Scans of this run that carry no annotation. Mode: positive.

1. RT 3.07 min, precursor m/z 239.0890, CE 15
65.037 Th / 100,
96.880 Th / 75,
97.132 Th / 62,
116.976 Th / 71,
120.901 Th / 71,
122.938 Th / 74,
139.060 Th / 73,
174.224 Th / 59,
179.103 Th / 86,
186.778 Th / 84,
195.002 Th / 67,
198.770 Th / 56,
205.808 Th / 78,
232.022 Th / 89,
235.113 Th / 60,
235.192 Th / 76,
235.855 Th / 65,
236.866 Th / 62

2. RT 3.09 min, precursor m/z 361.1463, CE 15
125.948 Th / 8,
175.021 Th / 3,
212.830 Th / 5,
233.839 Th / 5,
235.840 Th / 4,
238.967 Th / 4,
271.809 Th / 4,
279.219 Th / 4,
279.830 Th / 4,
289.749 Th / 4,
303.101 Th / 5,
306.183 Th / 4,
315.141 Th / 6,
323.229 Th / 4,
326.826 Th / 4,
347.912 Th / 10,
358.867 Th / 3,
361.147 Th / 100

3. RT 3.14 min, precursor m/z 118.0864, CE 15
68.111 Th / 43,
118.085 Th / 100

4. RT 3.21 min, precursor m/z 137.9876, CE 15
58.053 Th / 44,
72.959 Th / 46,
78.974 Th / 26,
85.093 Th / 30,
87.957 Th / 34,
90.098 Th / 33,
94.989 Th / 49,
98.924 Th / 29,
98.960 Th / 100,
99.121 Th / 28,
104.934 Th / 33,
105.041 Th / 29,
109.870 Th / 37,
115.915 Th / 29,
119.980 Th / 33,
132.866 Th / 62,
133.885 Th / 26,
134.090 Th / 43

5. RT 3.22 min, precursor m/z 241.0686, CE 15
120.972 Th / 73,
135.903 Th / 48,
140.067 Th / 100,
169.937 Th / 42,
176.897 Th / 67,
197.091 Th / 45,
199.829 Th / 70,
204.158 Th / 42,
205.981 Th / 91

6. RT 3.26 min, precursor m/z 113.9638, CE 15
56.053 Th / 27,
56.069 Th / 51,
58.032 Th / 37,
64.006 Th / 46,
65.935 Th / 47,
71.938 Th / 68,
72.062 Th / 25,
74.056 Th / 44,
75.979 Th / 46,
79.111 Th / 31,
79.928 Th / 29,
83.918 Th / 61,
86.063 Th / 100,
86.122 Th / 76,
89.894 Th / 39,
96.006 Th / 36,
98.972 Th / 66,
106.141 Th / 39

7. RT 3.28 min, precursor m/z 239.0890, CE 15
122.987 Th / 27,
135.099 Th / 47,
140.872 Th / 49,
151.922 Th / 33,
156.868 Th / 31,
171.893 Th / 27,
178.916 Th / 56,
181.876 Th / 35,
182.829 Th / 36,
197.107 Th / 69,
208.056 Th / 38,
226.117 Th / 100,
239.086 Th / 36

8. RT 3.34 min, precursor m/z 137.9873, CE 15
50.935 Th / 59,
57.082 Th / 65,
66.890 Th / 62,
66.997 Th / 59,
67.997 Th / 76,
68.034 Th / 94,
74.089 Th / 61,
77.942 Th / 71,
90.111 Th / 71,
96.960 Th / 100,
101.046 Th / 68,
102.062 Th / 79,
103.035 Th / 65,
105.882 Th / 58,
117.984 Th / 94,
118.989 Th / 68,
129.966 Th / 76,
130.049 Th / 100

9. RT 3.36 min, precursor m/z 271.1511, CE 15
93.974 Th / 19,
112.899 Th / 27,
123.042 Th / 25,
132.901 Th / 23,
132.905 Th / 28,
135.971 Th / 29,
140.916 Th / 32,
141.067 Th / 21,
156.040 Th / 19,
189.999 Th / 26,
192.073 Th / 35,
206.939 Th / 24,
211.126 Th / 21,
212.872 Th / 19,
214.922 Th / 21,
232.979 Th / 25,
253.015 Th / 19,
271.151 Th / 100

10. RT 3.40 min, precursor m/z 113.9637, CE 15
53.967 Th / 100,
55.980 Th / 41,
57.054 Th / 75,
60.039 Th / 42,
61.077 Th / 77,
75.995 Th / 48,
80.081 Th / 100,
85.878 Th / 43,
88.106 Th / 100,
89.117 Th / 61,
90.884 Th / 48,
97.972 Th / 45,
99.988 Th / 36,
100.121 Th / 98,
103.929 Th / 89,
108.850 Th / 84,
109.061 Th / 79,
110.943 Th / 48

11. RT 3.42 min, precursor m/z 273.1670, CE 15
97.048 Th / 3,
98.057 Th / 3,
121.028 Th / 4,
124.039 Th / 5,
124.091 Th / 2,
132.047 Th / 5,
132.904 Th / 3,
140.074 Th / 4,
141.036 Th / 2,
142.921 Th / 3,
143.873 Th / 3,
145.913 Th / 2,
156.995 Th / 2,
182.977 Th / 2,
198.933 Th / 4,
215.936 Th / 5,
257.030 Th / 2,
273.167 Th / 100

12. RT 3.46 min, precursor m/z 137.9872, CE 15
55.921 Th / 58,
56.947 Th / 50,
59.049 Th / 63,
79.947 Th / 100,
86.927 Th / 52,
90.108 Th / 91,
90.919 Th / 54,
91.920 Th / 57,
92.974 Th / 74,
100.955 Th / 63,
103.866 Th / 52,
108.937 Th / 100,
117.087 Th / 67,
118.093 Th / 87,
119.048 Th / 61,
122.897 Th / 87,
130.929 Th / 59,
137.987 Th / 65

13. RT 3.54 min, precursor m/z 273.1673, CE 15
71.025 Th / 2,
76.052 Th / 2,
82.925 Th / 3,
86.916 Th / 2,
114.847 Th / 2,
121.029 Th / 2,
151.905 Th / 2,
156.907 Th / 2,
176.907 Th / 2,
187.827 Th / 2,
189.946 Th / 2,
190.957 Th / 2,
223.261 Th / 2,
249.944 Th / 2,
258.254 Th / 2,
264.992 Th / 3,
266.877 Th / 2,
273.167 Th / 100

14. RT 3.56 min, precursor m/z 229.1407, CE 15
89.039 Th / 36,
100.933 Th / 21,
132.905 Th / 17,
134.903 Th / 26,
137.030 Th / 28,
146.051 Th / 22,
148.910 Th / 13,
149.913 Th / 26,
150.912 Th / 17,
156.040 Th / 14,
156.051 Th / 62,
164.803 Th / 14,
164.928 Th / 20,
166.916 Th / 27,
173.934 Th / 12,
203.810 Th / 20,
208.127 Th / 26,
229.141 Th / 100

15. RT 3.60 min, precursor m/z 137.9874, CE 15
56.940 Th / 37,
57.043 Th / 53,
58.997 Th / 40,
65.989 Th / 37,
71.933 Th / 48,
77.096 Th / 100,
78.960 Th / 39,
95.855 Th / 63,
98.962 Th / 45,
99.131 Th / 44,
104.118 Th / 45,
107.933 Th / 77,
109.861 Th / 76,
121.079 Th / 37,
121.963 Th / 76,
122.108 Th / 42,
135.026 Th / 48,
136.162 Th / 48

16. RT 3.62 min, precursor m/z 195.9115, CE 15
109.962 Th / 42,
120.954 Th / 46,
122.970 Th / 28,
124.038 Th / 54,
128.977 Th / 35,
132.903 Th / 31,
138.958 Th / 28,
138.967 Th / 39,
140.960 Th / 35,
150.093 Th / 100,
155.051 Th / 78,
156.043 Th / 50,
161.859 Th / 43

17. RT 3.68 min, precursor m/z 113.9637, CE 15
61.908 Th / 55,
61.978 Th / 75,
62.079 Th / 85,
64.892 Th / 62,
66.921 Th / 77,
68.002 Th / 48,
71.950 Th / 70,
71.990 Th / 100,
79.007 Th / 70,
84.887 Th / 85,
87.122 Th / 45,
88.933 Th / 48,
88.995 Th / 62,
89.001 Th / 48,
91.062 Th / 48,
92.964 Th / 70,
93.074 Th / 85,
102.098 Th / 77

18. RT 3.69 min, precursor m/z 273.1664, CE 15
98.062 Th / 4,
112.141 Th / 3,
123.042 Th / 5,
144.869 Th / 5,
148.907 Th / 5,
151.039 Th / 7,
152.904 Th / 5,
170.922 Th / 4,
187.911 Th / 5,
192.920 Th / 6,
193.916 Th / 5,
196.117 Th / 6,
214.075 Th / 4,
215.866 Th / 4,
220.808 Th / 7,
226.150 Th / 4,
226.262 Th / 4,
273.168 Th / 100

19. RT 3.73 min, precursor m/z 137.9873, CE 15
52.932 Th / 78,
55.084 Th / 55,
56.905 Th / 64,
59.891 Th / 75,
63.002 Th / 75,
71.938 Th / 38,
89.018 Th / 51,
90.932 Th / 55,
108.895 Th / 47,
110.132 Th / 41,
116.914 Th / 42,
123.033 Th / 49,
123.866 Th / 40,
123.870 Th / 44,
125.971 Th / 67,
129.958 Th / 96,
132.983 Th / 55,
135.076 Th / 100

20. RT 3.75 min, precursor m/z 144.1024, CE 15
50.477 Th / 38,
88.019 Th / 55,
107.719 Th / 33,
144.100 Th / 87,
144.104 Th / 100

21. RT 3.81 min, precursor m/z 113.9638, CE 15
50.895 Th / 43,
50.929 Th / 42,
53.077 Th / 48,
54.036 Th / 32,
56.918 Th / 60,
59.891 Th / 100,
62.072 Th / 29,
64.910 Th / 50,
67.002 Th / 34,
67.962 Th / 65,
73.984 Th / 28,
79.088 Th / 37,
89.887 Th / 60,
91.994 Th / 26,
93.870 Th / 46,
94.114 Th / 37,
98.919 Th / 82,
111.967 Th / 34

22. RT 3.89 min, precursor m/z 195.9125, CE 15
52.077 Th / 50,
77.040 Th / 55,
96.960 Th / 46,
97.933 Th / 100,
105.956 Th / 42,
113.964 Th / 42,
117.002 Th / 39,
138.963 Th / 64,
166.016 Th / 56

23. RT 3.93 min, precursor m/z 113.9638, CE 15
50.986 Th / 39,
59.905 Th / 46,
60.903 Th / 68,
60.962 Th / 53,
67.959 Th / 41,
68.060 Th / 39,
69.904 Th / 52,
71.092 Th / 48,
75.979 Th / 74,
80.099 Th / 80,
96.086 Th / 54,
96.884 Th / 54,
98.096 Th / 48,
99.967 Th / 69,
101.873 Th / 100,
103.993 Th / 44,
104.920 Th / 72,
109.093 Th / 57

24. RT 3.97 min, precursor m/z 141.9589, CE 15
58.066 Th / 100,
82.064 Th / 83,
100.956 Th / 65,
102.955 Th / 91

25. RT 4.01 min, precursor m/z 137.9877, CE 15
51.984 Th / 59,
53.898 Th / 88,
57.015 Th / 85,
67.963 Th / 48,
78.974 Th / 52,
82.029 Th / 57,
90.083 Th / 48,
95.131 Th / 72,
96.960 Th / 100,
99.892 Th / 69,
99.952 Th / 50,
101.968 Th / 50,
104.984 Th / 59,
111.069 Th / 54,
111.079 Th / 55,
117.114 Th / 76,
129.145 Th / 72,
134.079 Th / 56

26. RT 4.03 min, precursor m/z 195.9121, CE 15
93.072 Th / 37,
113.967 Th / 44,
120.954 Th / 100,
121.956 Th / 90,
124.045 Th / 24,
138.964 Th / 65,
168.928 Th / 27

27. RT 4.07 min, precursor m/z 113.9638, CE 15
51.034 Th / 76,
53.993 Th / 57,
58.987 Th / 59,
61.940 Th / 41,
64.009 Th / 100,
68.058 Th / 60,
68.934 Th / 39,
86.058 Th / 48,
90.995 Th / 38,
93.953 Th / 91,
94.070 Th / 74,
102.997 Th / 83,
103.055 Th / 50,
104.980 Th / 38,
106.856 Th / 36,
109.027 Th / 41,
109.878 Th / 43,
109.937 Th / 38

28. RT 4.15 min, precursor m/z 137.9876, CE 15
63.085 Th / 71,
65.972 Th / 66,
70.913 Th / 60,
72.037 Th / 71,
77.079 Th / 50,
84.902 Th / 95,
86.972 Th / 93,
93.991 Th / 68,
94.021 Th / 58,
97.963 Th / 97,
99.067 Th / 52,
100.958 Th / 63,
108.045 Th / 63,
117.921 Th / 63,
119.921 Th / 79,
120.162 Th / 100,
132.885 Th / 69,
133.971 Th / 58

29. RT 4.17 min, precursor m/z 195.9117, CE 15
67.012 Th / 31,
67.027 Th / 33,
67.934 Th / 100,
75.948 Th / 82,
81.071 Th / 100,
81.951 Th / 33,
89.944 Th / 33,
109.054 Th / 40,
112.876 Th / 44,
112.979 Th / 31,
122.892 Th / 49,
125.090 Th / 42,
133.910 Th / 40,
138.959 Th / 44,
146.986 Th / 42,
180.115 Th / 60,
183.101 Th / 40,
192.019 Th / 44

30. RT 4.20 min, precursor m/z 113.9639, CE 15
57.898 Th / 47,
58.018 Th / 28,
73.010 Th / 61,
80.885 Th / 56,
89.041 Th / 33,
89.113 Th / 60,
91.119 Th / 56,
96.099 Th / 100,
97.898 Th / 40,
100.035 Th / 81,
103.042 Th / 58,
103.129 Th / 100,
104.870 Th / 61,
109.043 Th / 70,
109.073 Th / 47,
111.842 Th / 30,
112.023 Th / 82,
112.118 Th / 77

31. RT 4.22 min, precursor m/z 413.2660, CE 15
127.990 Th / 46,
133.865 Th / 73,
225.106 Th / 44,
247.777 Th / 27,
252.831 Th / 59,
265.811 Th / 39,
266.904 Th / 41,
301.141 Th / 43,
317.296 Th / 29,
318.857 Th / 54,
319.191 Th / 29,
321.808 Th / 27,
327.808 Th / 27,
341.136 Th / 53,
341.341 Th / 40,
371.202 Th / 46,
372.997 Th / 37,
413.266 Th / 100

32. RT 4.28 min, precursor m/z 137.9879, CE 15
53.003 Th / 61,
57.043 Th / 43,
62.023 Th / 80,
64.068 Th / 30,
67.020 Th / 34,
69.012 Th / 33,
80.054 Th / 33,
90.074 Th / 48,
92.893 Th / 41,
98.961 Th / 43,
105.081 Th / 43,
108.044 Th / 33,
116.880 Th / 43,
125.016 Th / 33,
126.033 Th / 100,
132.146 Th / 39,
135.844 Th / 46

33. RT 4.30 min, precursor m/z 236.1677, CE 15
87.062 Th / 8,
96.958 Th / 9,
109.969 Th / 15,
115.095 Th / 9,
121.968 Th / 8,
132.905 Th / 100,
133.912 Th / 10,
136.890 Th / 11,
138.888 Th / 7,
149.907 Th / 15,
151.922 Th / 33,
177.905 Th / 20,
178.913 Th / 28,
180.999 Th / 8,
213.272 Th / 13,
216.833 Th / 8,
229.841 Th / 16,
236.166 Th / 12

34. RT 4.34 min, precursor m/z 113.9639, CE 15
51.066 Th / 41,
56.021 Th / 63,
56.985 Th / 37,
57.936 Th / 45,
65.953 Th / 54,
72.937 Th / 46,
81.890 Th / 54,
85.977 Th / 41,
86.991 Th / 73,
88.912 Th / 100,
88.965 Th / 37,
93.101 Th / 70,
95.981 Th / 80,
96.960 Th / 54,
102.015 Th / 90,
102.070 Th / 66,
109.105 Th / 39,
109.872 Th / 39

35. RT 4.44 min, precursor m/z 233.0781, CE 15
122.971 Th / 16,
130.977 Th / 24,
132.904 Th / 100,
133.915 Th / 20,
134.890 Th / 21,
143.088 Th / 47,
144.081 Th / 42,
149.907 Th / 75,
150.915 Th / 86,
151.919 Th / 30,
152.864 Th / 15,
168.922 Th / 36,
174.126 Th / 16,
189.020 Th / 18,
198.935 Th / 22,
215.884 Th / 19,
218.929 Th / 18,
225.862 Th / 19

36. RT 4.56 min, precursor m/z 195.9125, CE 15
72.938 Th / 57,
95.012 Th / 32,
113.965 Th / 42,
114.967 Th / 47,
116.962 Th / 40,
117.151 Th / 36,
126.902 Th / 100,
138.948 Th / 34,
138.962 Th / 34,
158.150 Th / 47,
161.979 Th / 51

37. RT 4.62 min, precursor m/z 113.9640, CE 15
56.016 Th / 68,
56.890 Th / 51,
57.059 Th / 71,
60.004 Th / 59,
61.032 Th / 44,
61.049 Th / 68,
70.025 Th / 80,
72.004 Th / 49,
72.890 Th / 100,
84.951 Th / 46,
92.926 Th / 44,
93.037 Th / 66,
95.024 Th / 56,
96.003 Th / 93,
100.915 Th / 59,
105.849 Th / 73,
110.918 Th / 63,
112.051 Th / 46

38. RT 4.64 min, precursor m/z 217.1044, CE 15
60.987 Th / 30,
96.960 Th / 35,
115.055 Th / 100,
118.920 Th / 46,
133.037 Th / 70,
144.828 Th / 25,
161.132 Th / 37,
181.032 Th / 28,
184.113 Th / 32,
191.033 Th / 23,
194.906 Th / 23,
202.078 Th / 25,
217.105 Th / 72

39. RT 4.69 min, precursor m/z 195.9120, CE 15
59.953 Th / 55,
72.938 Th / 76,
115.936 Th / 64,
117.962 Th / 36,
136.048 Th / 100,
164.129 Th / 64,
180.061 Th / 60

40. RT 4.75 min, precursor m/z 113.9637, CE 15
53.989 Th / 84,
69.914 Th / 73,
70.986 Th / 51,
71.935 Th / 36,
72.939 Th / 49,
77.087 Th / 39,
95.131 Th / 42,
100.128 Th / 38,
109.947 Th / 100,
110.867 Th / 67

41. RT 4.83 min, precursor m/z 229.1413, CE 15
105.034 Th / 42,
109.006 Th / 52,
114.972 Th / 50,
129.070 Th / 33,
130.904 Th / 62,
132.907 Th / 40,
148.908 Th / 100,
149.194 Th / 33,
152.902 Th / 58,
162.199 Th / 58,
162.912 Th / 50,
190.987 Th / 50,
209.104 Th / 42

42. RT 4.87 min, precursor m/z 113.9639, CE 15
50.001 Th / 49,
52.999 Th / 38,
56.076 Th / 41,
58.903 Th / 41,
60.990 Th / 42,
70.050 Th / 64,
76.018 Th / 56,
79.957 Th / 61,
89.015 Th / 54,
93.079 Th / 69,
108.106 Th / 38,
109.005 Th / 50,
109.011 Th / 47,
109.864 Th / 100,
109.951 Th / 38

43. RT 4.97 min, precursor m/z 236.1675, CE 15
55.934 Th / 17,
132.905 Th / 40,
132.956 Th / 14,
133.874 Th / 16,
133.912 Th / 100,
136.901 Th / 15,
136.932 Th / 22,
149.906 Th / 53,
150.912 Th / 22,
151.926 Th / 16,
152.906 Th / 22,
152.926 Th / 22,
167.918 Th / 69,
172.864 Th / 14,
172.913 Th / 17,
195.913 Th / 18,
197.927 Th / 16,
202.827 Th / 29

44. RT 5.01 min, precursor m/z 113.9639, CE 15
56.977 Th / 53,
58.887 Th / 42,
63.950 Th / 52,
70.089 Th / 78,
71.085 Th / 44,
72.897 Th / 53,
74.042 Th / 53,
77.984 Th / 78,
82.001 Th / 44,
90.079 Th / 100,
95.072 Th / 47,
95.899 Th / 64,
104.022 Th / 44,
110.055 Th / 39

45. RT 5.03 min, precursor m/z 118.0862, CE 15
59.073 Th / 22,
100.779 Th / 79,
103.055 Th / 27,
118.086 Th / 100

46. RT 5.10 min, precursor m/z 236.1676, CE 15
91.023 Th / 22,
105.072 Th / 16,
107.968 Th / 14,
132.903 Th / 100,
132.908 Th / 22,
133.100 Th / 12,
133.912 Th / 94,
134.913 Th / 24,
136.934 Th / 23,
139.966 Th / 37,
141.067 Th / 17,
149.908 Th / 21,
150.160 Th / 27,
151.922 Th / 28,
152.919 Th / 17,
167.917 Th / 45,
172.914 Th / 19,
196.911 Th / 18

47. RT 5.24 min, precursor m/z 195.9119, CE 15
98.976 Th / 59,
113.964 Th / 34,
115.964 Th / 42,
117.933 Th / 45,
118.063 Th / 40,
136.936 Th / 43,
138.951 Th / 45,
167.958 Th / 100,
179.089 Th / 87,
181.066 Th / 60,
194.099 Th / 30

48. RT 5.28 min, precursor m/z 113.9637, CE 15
50.067 Th / 49,
52.978 Th / 33,
55.966 Th / 29,
62.992 Th / 40,
63.096 Th / 69,
80.083 Th / 37,
81.083 Th / 100,
81.106 Th / 29,
81.989 Th / 77,
88.046 Th / 35,
100.990 Th / 38,
103.947 Th / 85,
105.918 Th / 54,
111.036 Th / 56

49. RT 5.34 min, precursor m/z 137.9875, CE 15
51.041 Th / 46,
60.907 Th / 46,
66.022 Th / 40,
68.023 Th / 53,
79.899 Th / 59,
84.916 Th / 36,
87.062 Th / 41,
88.099 Th / 33,
90.938 Th / 31,
96.080 Th / 37,
96.963 Th / 62,
114.997 Th / 39,
120.160 Th / 56,
122.073 Th / 44,
122.967 Th / 36,
123.095 Th / 100,
124.099 Th / 32,
131.134 Th / 60

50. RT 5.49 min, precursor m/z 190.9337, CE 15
80.049 Th / 55,
107.053 Th / 46,
110.956 Th / 88,
130.967 Th / 56,
132.903 Th / 62,
135.046 Th / 100,
150.908 Th / 65,
151.864 Th / 94,
161.900 Th / 47

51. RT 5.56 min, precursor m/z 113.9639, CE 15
51.079 Th / 51,
60.968 Th / 100,
61.898 Th / 29,
61.969 Th / 33,
65.014 Th / 92,
66.988 Th / 31,
67.971 Th / 29,
68.089 Th / 55,
82.056 Th / 45,
90.025 Th / 41,
90.873 Th / 33,
91.925 Th / 80,
97.000 Th / 39,
98.964 Th / 27,
106.978 Th / 49,
107.006 Th / 33,
108.000 Th / 53,
109.032 Th / 39

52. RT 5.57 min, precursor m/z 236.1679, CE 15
119.083 Th / 32,
132.903 Th / 100,
132.910 Th / 17,
133.900 Th / 18,
133.912 Th / 45,
137.107 Th / 29,
137.965 Th / 19,
142.084 Th / 36,
149.906 Th / 40,
150.917 Th / 33,
151.915 Th / 20,
151.923 Th / 85,
167.917 Th / 33,
177.902 Th / 26,
178.098 Th / 19,
178.978 Th / 18,
195.908 Th / 29,
200.863 Th / 18

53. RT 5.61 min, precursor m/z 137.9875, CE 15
53.899 Th / 39,
55.949 Th / 37,
62.042 Th / 34,
62.892 Th / 37,
76.895 Th / 46,
96.871 Th / 59,
100.031 Th / 44,
101.861 Th / 100,
104.022 Th / 47,
105.884 Th / 53,
106.845 Th / 39,
107.989 Th / 86,
109.027 Th / 64,
111.120 Th / 39,
112.139 Th / 36,
112.862 Th / 83,
122.118 Th / 42,
130.967 Th / 64

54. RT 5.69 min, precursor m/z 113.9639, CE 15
50.906 Th / 38,
54.004 Th / 51,
66.065 Th / 46,
67.916 Th / 67,
74.052 Th / 38,
79.934 Th / 100,
82.017 Th / 72,
83.013 Th / 64,
90.921 Th / 41,
98.886 Th / 44,
99.913 Th / 71,
100.955 Th / 59,
104.978 Th / 48,
105.860 Th / 41,
106.011 Th / 62,
106.935 Th / 43,
111.867 Th / 56,
112.032 Th / 74

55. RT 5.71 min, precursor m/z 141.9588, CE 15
100.957 Th / 53,
104.008 Th / 53,
105.990 Th / 50,
117.059 Th / 100

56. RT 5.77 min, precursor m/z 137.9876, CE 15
68.162 Th / 19,
83.197 Th / 12,
83.667 Th / 8,
89.167 Th / 100,
98.960 Th / 28

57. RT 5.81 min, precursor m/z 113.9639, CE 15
52.899 Th / 36,
52.902 Th / 36,
56.964 Th / 41,
60.996 Th / 51,
64.020 Th / 37,
65.058 Th / 30,
69.942 Th / 31,
73.975 Th / 100,
73.996 Th / 38,
79.007 Th / 36,
81.068 Th / 50,
90.106 Th / 55,
92.006 Th / 28,
96.046 Th / 57,
96.934 Th / 36,
99.874 Th / 41,
101.048 Th / 41,
110.144 Th / 38

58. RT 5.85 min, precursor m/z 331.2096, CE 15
108.949 Th / 2,
118.918 Th / 3,
132.903 Th / 2,
140.920 Th / 2,
142.951 Th / 2,
158.866 Th / 2,
170.885 Th / 3,
173.048 Th / 2,
190.849 Th / 2,
211.005 Th / 2,
214.918 Th / 2,
248.860 Th / 3,
254.869 Th / 2,
287.112 Th / 2,
289.851 Th / 4,
314.081 Th / 2,
319.866 Th / 3,
331.208 Th / 100

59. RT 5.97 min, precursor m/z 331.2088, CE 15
116.874 Th / 2,
137.007 Th / 2,
150.996 Th / 2,
164.869 Th / 4,
164.873 Th / 5,
176.023 Th / 2,
192.063 Th / 2,
201.070 Th / 3,
204.810 Th / 2,
225.030 Th / 2,
226.943 Th / 3,
234.823 Th / 4,
237.274 Th / 3,
267.796 Th / 3,
300.189 Th / 3,
308.772 Th / 5,
314.086 Th / 5,
331.208 Th / 100

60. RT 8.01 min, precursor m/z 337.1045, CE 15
88.038 Th / 3,
143.976 Th / 3,
146.897 Th / 2,
157.162 Th / 3,
178.887 Th / 4,
178.928 Th / 2,
181.890 Th / 3,
181.947 Th / 2,
182.880 Th / 2,
189.955 Th / 2,
208.226 Th / 3,
231.759 Th / 2,
231.978 Th / 2,
232.791 Th / 3,
232.826 Th / 2,
273.853 Th / 2,
306.981 Th / 2,
337.105 Th / 100

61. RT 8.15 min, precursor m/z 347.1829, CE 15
59.023 Th / 2,
70.090 Th / 3,
85.867 Th / 2,
87.025 Th / 2,
94.061 Th / 2,
115.093 Th / 2,
172.836 Th / 2,
176.230 Th / 2,
198.898 Th / 2,
209.079 Th / 2,
226.061 Th / 2,
234.844 Th / 2,
267.028 Th / 2,
273.114 Th / 3,
276.157 Th / 2,
314.381 Th / 2,
340.158 Th / 2,
347.183 Th / 100

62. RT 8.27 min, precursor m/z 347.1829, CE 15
76.892 Th / 5,
81.939 Th / 5,
82.928 Th / 6,
87.999 Th / 5,
106.913 Th / 5,
110.925 Th / 6,
156.823 Th / 6,
175.034 Th / 5,
176.955 Th / 6,
194.034 Th / 5,
206.095 Th / 7,
211.841 Th / 6,
246.733 Th / 5,
262.257 Th / 5,
289.005 Th / 5,
303.093 Th / 5,
344.966 Th / 6,
347.183 Th / 100

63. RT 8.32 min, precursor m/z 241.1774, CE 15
90.046 Th / 27,
115.055 Th / 27,
131.084 Th / 30,
134.031 Th / 33,
134.974 Th / 29,
140.873 Th / 100,
158.096 Th / 26,
163.924 Th / 77,
165.070 Th / 33,
172.859 Th / 28,
173.869 Th / 34,
187.089 Th / 49,
196.112 Th / 47,
200.200 Th / 41,
215.138 Th / 59,
226.081 Th / 44,
238.009 Th / 44,
241.179 Th / 29

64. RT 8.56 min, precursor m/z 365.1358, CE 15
75.047 Th / 1,
77.873 Th / 1,
90.058 Th / 1,
105.032 Th / 1,
129.905 Th / 1,
159.988 Th / 1,
177.223 Th / 1,
201.938 Th / 1,
202.952 Th / 1,
232.178 Th / 1,
243.099 Th / 4,
266.218 Th / 1,
267.218 Th / 1,
271.859 Th / 1,
318.801 Th / 1,
324.190 Th / 1,
341.966 Th / 1,
365.136 Th / 100

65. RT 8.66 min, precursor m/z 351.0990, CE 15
67.056 Th / 60,
79.053 Th / 53,
86.097 Th / 73,
87.064 Th / 51,
98.987 Th / 54,
136.993 Th / 47,
164.871 Th / 100,
170.988 Th / 47,
178.209 Th / 60,
182.884 Th / 96,
210.879 Th / 58,
222.055 Th / 93,
230.146 Th / 67,
235.155 Th / 56,
254.866 Th / 49,
254.873 Th / 61,
261.084 Th / 96,
293.805 Th / 73

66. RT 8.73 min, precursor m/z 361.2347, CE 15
71.044 Th / 11,
81.069 Th / 15,
138.028 Th / 9,
139.974 Th / 9,
147.995 Th / 13,
149.026 Th / 9,
154.966 Th / 14,
163.018 Th / 22,
166.960 Th / 10,
171.147 Th / 9,
178.968 Th / 13,
196.878 Th / 11,
229.975 Th / 9,
231.071 Th / 15,
232.798 Th / 13,
312.117 Th / 12,
321.209 Th / 11,
361.236 Th / 100

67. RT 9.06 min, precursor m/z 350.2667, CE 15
50.990 Th / 9,
66.075 Th / 8,
87.061 Th / 7,
147.152 Th / 8,
156.997 Th / 8,
166.011 Th / 7,
194.207 Th / 8,
210.930 Th / 8,
252.868 Th / 13,
263.727 Th / 7,
278.932 Th / 9,
304.260 Th / 100,
305.261 Th / 8,
305.270 Th / 8,
309.203 Th / 34,
309.317 Th / 9,
310.900 Th / 8,
350.265 Th / 37

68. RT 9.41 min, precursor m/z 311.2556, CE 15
66.021 Th / 4,
108.070 Th / 4,
114.150 Th / 4,
116.103 Th / 4,
135.895 Th / 6,
148.127 Th / 4,
160.194 Th / 4,
163.163 Th / 4,
191.115 Th / 4,
195.957 Th / 4,
236.222 Th / 4,
237.866 Th / 4,
242.300 Th / 4,
250.005 Th / 5,
268.828 Th / 5,
287.010 Th / 5,
288.695 Th / 4,
311.255 Th / 100

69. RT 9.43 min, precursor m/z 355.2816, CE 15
88.022 Th / 3,
105.064 Th / 3,
119.086 Th / 4,
159.080 Th / 3,
184.074 Th / 3,
185.134 Th / 4,
186.077 Th / 3,
215.118 Th / 4,
227.120 Th / 5,
249.118 Th / 4,
249.221 Th / 3,
254.866 Th / 4,
265.084 Th / 3,
307.117 Th / 4,
313.199 Th / 4,
317.246 Th / 3,
341.150 Th / 3,
355.282 Th / 100

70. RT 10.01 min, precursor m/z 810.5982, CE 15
86.097 Th / 13,
125.001 Th / 9,
184.073 Th / 100,
185.078 Th / 6,
252.269 Th / 7,
264.268 Th / 73,
265.271 Th / 14,
282.278 Th / 6,
612.608 Th / 7,
627.531 Th / 10,
628.534 Th / 7,
630.621 Th / 19,
631.617 Th / 7,
752.535 Th / 27,
753.536 Th / 15,
792.670 Th / 26,
793.675 Th / 15,
810.594 Th / 37

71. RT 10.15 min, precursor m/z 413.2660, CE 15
67.055 Th / 4,
77.038 Th / 16,
131.064 Th / 4,
148.046 Th / 4,
155.027 Th / 8,
163.057 Th / 5,
203.141 Th / 8,
213.960 Th / 7,
249.068 Th / 100,
265.141 Th / 4,
301.137 Th / 13,
305.128 Th / 41,
361.193 Th / 49,
376.009 Th / 5,
413.263 Th / 17

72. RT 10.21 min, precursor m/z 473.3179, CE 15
69.025 Th / 31,
89.068 Th / 24,
173.920 Th / 21,
184.072 Th / 19,
223.104 Th / 23,
239.044 Th / 23,
249.066 Th / 55,
250.071 Th / 59,
265.252 Th / 22,
305.131 Th / 49,
361.191 Th / 100,
362.193 Th / 22,
367.283 Th / 19,
369.260 Th / 21,
399.749 Th / 27,
406.740 Th / 28,
417.196 Th / 33,
417.260 Th / 50

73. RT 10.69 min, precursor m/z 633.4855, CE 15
109.066 Th / 3,
137.061 Th / 4,
214.049 Th / 3,
240.236 Th / 4,
291.865 Th / 5,
337.185 Th / 7,
338.183 Th / 5,
339.298 Th / 3,
366.162 Th / 3,
383.164 Th / 6,
428.430 Th / 6,
504.489 Th / 4,
521.046 Th / 6,
535.894 Th / 7,
568.236 Th / 4,
615.495 Th / 4,
626.556 Th / 4,
633.485 Th / 100

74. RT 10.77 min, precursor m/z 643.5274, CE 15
237.134 Th / 1,
248.733 Th / 1,
262.253 Th / 7,
264.273 Th / 1,
280.269 Th / 1,
339.289 Th / 1,
392.149 Th / 1,
418.185 Th / 1,
471.290 Th / 1,
545.502 Th / 1,
581.542 Th / 1,
593.572 Th / 1,
612.868 Th / 1,
618.954 Th / 1,
628.513 Th / 1,
628.607 Th / 2,
639.622 Th / 2,
643.529 Th / 100

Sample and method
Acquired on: Waters SYNAPT G2-S
